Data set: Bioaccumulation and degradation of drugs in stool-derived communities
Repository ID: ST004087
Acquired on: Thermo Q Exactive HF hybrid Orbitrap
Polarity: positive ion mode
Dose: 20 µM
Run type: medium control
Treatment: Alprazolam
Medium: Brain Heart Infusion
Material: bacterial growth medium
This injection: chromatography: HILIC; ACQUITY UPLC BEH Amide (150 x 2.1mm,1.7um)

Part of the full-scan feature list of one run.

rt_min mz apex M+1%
3.00 226.082 1.0e6 -
3.00 418.229 7.8e5 -
3.00 406.158 7.0e5 -
3.00 437.247 6.4e5 -
3.00 225.645 6.3e5 -
3.00 291.174 6.1e5 -
3.00 287.244 5.9e5 -
3.00 458.237 5.8e5 -
3.00 445.314 5.7e5 -
3.00 340.198 5.6e5 -
3.00 459.329 5.0e5 -
3.00 377.215 4.9e5 -
3.00 443.261 4.4e5 -
3.00 474.255 4.4e5 -
3.00 349.136 3.8e5 -
3.00 62.039 3.7e5 -
3.00 446.243 3.4e5 -
3.00 327.221 3.3e5 -
3.01 266.179 3.2e6 32
3.01 270.120 3.2e6 -
3.01 333.188 2.4e6 -
3.01 319.161 2.2e6 -
3.01 338.513 1.9e6 66
3.01 294.148 1.5e6 -
3.01 662.318 1.2e6 125
3.01 163.108 1.2e6 -
3.01 244.172 8.7e5 -
3.01 409.735 8.0e5 -
3.01 233.125 7.7e5 -
3.01 322.154 6.7e5 -
3.01 429.246 6.6e5 -
3.01 223.161 5.6e5 -
3.01 376.146 5.2e5 -
3.01 323.200 4.9e5 -
3.01 406.219 4.2e5 -
3.01 211.642 4.0e5 -
3.01 342.141 3.9e5 -
3.02 361.183 1.9e6 -
3.02 649.820 1.9e6 70
3.02 467.741 1.4e6 52
3.02 523.753 1.3e6 46
3.02 346.209 1.2e6 -
3.02 277.151 1.1e6 -
3.02 654.358 8.5e5 -
3.02 230.168 8.4e5 -
3.02 263.161 8.3e5 -
3.02 374.215 8.1e5 -
3.02 405.210 7.1e5 -
3.02 287.673 6.8e5 -
3.02 237.176 6.5e5 -
3.02 349.208 6.2e5 -
3.02 279.677 5.6e5 -
3.02 418.205 4.5e5 -
3.02 459.256 4.4e5 -
3.02 434.237 3.9e5 -
3.02 431.237 3.8e5 -
3.02 349.217 3.4e5 -
3.02 377.130 3.8e6 18
3.02 215.648 9.7e5 -
3.02 473.345 8.5e5 -
3.02 360.199 8.0e5 -
3.02 287.177 7.0e5 -
3.02 618.309 6.0e5 -
3.02 525.315 5.6e5 -
3.02 258.679 4.8e5 -
3.02 363.199 4.8e5 -
3.02 448.240 4.2e5 -
3.02 294.689 3.7e5 -
3.02 489.225 3.7e5 56
3.02 487.243 3.4e5 -
3.03 387.713 2.3e6 41
3.03 205.118 1.6e6 -
3.03 551.231 1.3e6 20
3.03 271.104 1.2e6 -
3.03 376.219 9.6e5 -
3.03 273.174 9.1e5 -
3.03 526.773 8.3e5 50
3.03 377.203 8.3e5 -
3.03 383.240 7.0e5 -
3.03 489.115 6.0e5 -
3.03 287.681 5.1e5 -
3.03 244.124 5.1e5 -
3.03 298.685 4.5e5 -
3.03 411.246 4.0e5 -
3.03 315.688 3.9e5 -
3.03 408.209 3.9e5 -
3.03 98.594 3.6e5 -
3.03 803.378 3.4e5 -
3.04 591.294 3.8e6 60
3.04 289.162 3.7e6 10
3.04 290.146 3.5e6 -
3.04 199.132 1.7e6 26
3.04 201.645 1.7e6 15
3.04 335.193 1.5e6 18
3.04 295.150 1.4e6 -
3.04 325.148 1.3e6 35
3.04 404.227 1.3e6 32
3.04 332.193 1.0e6 -
3.04 213.208 9.9e5 -
3.04 237.164 9.7e5 20
